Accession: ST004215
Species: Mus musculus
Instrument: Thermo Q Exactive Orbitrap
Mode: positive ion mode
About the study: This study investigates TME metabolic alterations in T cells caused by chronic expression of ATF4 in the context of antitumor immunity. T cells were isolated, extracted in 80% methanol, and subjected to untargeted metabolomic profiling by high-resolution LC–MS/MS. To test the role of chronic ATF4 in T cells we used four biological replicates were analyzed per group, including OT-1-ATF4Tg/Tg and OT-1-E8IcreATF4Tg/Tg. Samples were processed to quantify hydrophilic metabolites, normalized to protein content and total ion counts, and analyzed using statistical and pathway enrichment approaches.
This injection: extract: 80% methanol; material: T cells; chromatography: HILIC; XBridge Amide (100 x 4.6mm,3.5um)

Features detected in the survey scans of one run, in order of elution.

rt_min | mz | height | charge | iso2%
6.76 | 215.139 | 2.3e5 | - | -
6.76 | 234.148 | 1.3e5 | - | -
6.76 | 229.118 | 1.0e5 | - | -
6.76 | 243.134 | 8.5e4 | - | -
6.76 | 211.107 | 5.6e4 | - | -
6.76 | 271.165 | 5.3e4 | - | -
6.76 | 113.034 | 5.3e4 | - | -
6.76 | 164.045 | 5.1e4 | - | -
6.76 | 257.186 | 4.5e4 | - | -
6.76 | 241.154 | 4.3e4 | - | -
6.76 | 339.048 | 4.2e4 | - | -
6.76 | 197.973 | 3.6e4 | - | -
6.76 | 261.123 | 3.5e4 | - | -
6.76 | 201.087 | 3.5e4 | - | -
6.76 | 314.207 | 3.2e4 | - | -
6.76 | 208.064 | 3.0e4 | - | -
6.76 | 326.207 | 2.9e4 | - | -
6.76 | 206.092 | 2.8e4 | - | -
6.76 | 199.970 | 2.8e4 | - | -
6.76 | 159.076 | 2.7e4 | - | -
6.76 | 77.071 | 2.1e4 | - | -
6.76 | 241.118 | 1.9e4 | - | -
6.76 | 269.128 | 1.9e4 | - | -
6.76 | 299.232 | 1.7e4 | - | -
6.79 | 161.092 | 1.2e5 | - | -
6.79 | 227.102 | 8.6e4 | - | -
6.79 | 178.061 | 5.9e4 | - | -
6.79 | 263.139 | 5.9e4 | - | -
6.79 | 219.134 | 5.2e4 | - | -
6.79 | 217.118 | 4.9e4 | - | -
6.79 | 144.982 | 3.9e4 | - | -
6.79 | 168.077 | 3.3e4 | - | -
6.79 | 180.077 | 2.9e4 | - | -
6.79 | 223.107 | 2.7e4 | - | -
6.79 | 218.121 | 2.6e4 | - | -
6.79 | 279.170 | 2.5e4 | - | -
6.82 | 128.071 | 4.6e5 | - | -
6.82 | 182.092 | 5.4e4 | - | -
6.82 | 146.027 | 4.5e4 | - | -
6.82 | 154.061 | 2.9e4 | - | -
6.82 | 169.061 | 2.5e4 | - | -
6.82 | 189.087 | 2.3e4 | - | -
6.82 | 196.108 | 2.1e4 | - | -
6.82 | 140.070 | 1.8e4 | - | -
6.85 | 150.128 | 1.0e5 | - | -
6.85 | 162.112 | 5.5e4 | - | -
6.88 | 139.123 | 1.6e5 | - | -
6.88 | 446.259 | 3.5e4 | - | -
6.88 | 286.176 | 3.5e4 | - | -
6.88 | 214.180 | 2.7e4 | - | -
6.88 | 118.050 | 2.1e4 | - | -
6.88 | 229.199 | 1.8e4 | - | -
6.90 | 84.081 | 4.2e5 | - | -
6.90 | 365.308 | 7.6e4 | 2 | -
6.90 | 402.232 | 7.4e4 | - | -
6.90 | 154.086 | 6.1e4 | - | -
6.90 | 354.311 | 5.2e4 | - | -
6.90 | 308.275 | 4.6e4 | - | -
6.90 | 166.093 | 4.6e4 | - | -
6.90 | 172.133 | 3.8e4 | - | -
6.90 | 183.149 | 3.1e4 | - | -
6.90 | 224.139 | 2.6e4 | - | -
6.90 | 156.984 | 2.3e4 | - | -
6.90 | 132.123 | 2.2e4 | - | -
6.90 | 218.138 | 1.8e4 | - | -
6.90 | 184.097 | 1.8e4 | - | -
6.93 | 104.992 | 1.1e5 | - | -
6.93 | 363.162 | 5.3e4 | - | -
6.93 | 83.058 | 3.7e4 | - | -
6.93 | 230.916 | 1.7e4 | - | -
6.96 | 120.966 | 2.5e5 | - | -
6.96 | 141.999 | 1.2e5 | - | -
6.96 | 423.162 | 2.9e4 | - | -
6.96 | 192.138 | 2.8e4 | - | -
6.96 | 208.075 | 2.0e4 | - | -
6.99 | 358.206 | 1.5e5 | 1 | -
6.99 | 319.136 | 1.2e5 | - | -
6.99 | 253.227 | 1.1e5 | - | -
6.99 | 134.027 | 5.1e4 | - | -
6.99 | 158.154 | 4.7e4 | - | -
6.99 | 169.133 | 3.5e4 | - | -
6.99 | 164.128 | 2.8e4 | - | -
6.99 | 255.206 | 2.8e4 | - | -
6.99 | 137.065 | 2.2e4 | - | -
6.99 | 210.112 | 1.9e4 | - | -
7.02 | 246.170 | 2.6e5 | 1 | -
7.02 | 127.073 | 2.4e5 | - | -
7.02 | 228.195 | 1.3e5 | - | -
7.02 | 379.136 | 1.1e5 | - | -
7.02 | 174.112 | 9.8e4 | - | -
7.02 | 358.301 | 7.2e4 | - | -
7.02 | 247.166 | 7.1e4 | - | -
7.02 | 165.113 | 4.4e4 | - | -
7.02 | 156.102 | 4.2e4 | - | -
7.02 | 269.222 | 3.8e4 | - | -
7.02 | 186.112 | 3.0e4 | - | -
7.02 | 129.074 | 2.9e4 | - | -
7.02 | 195.977 | 2.8e4 | - | -
7.02 | 272.150 | 2.7e4 | - | -
7.05 | 216.098 | 4.0e5 | 1 | -
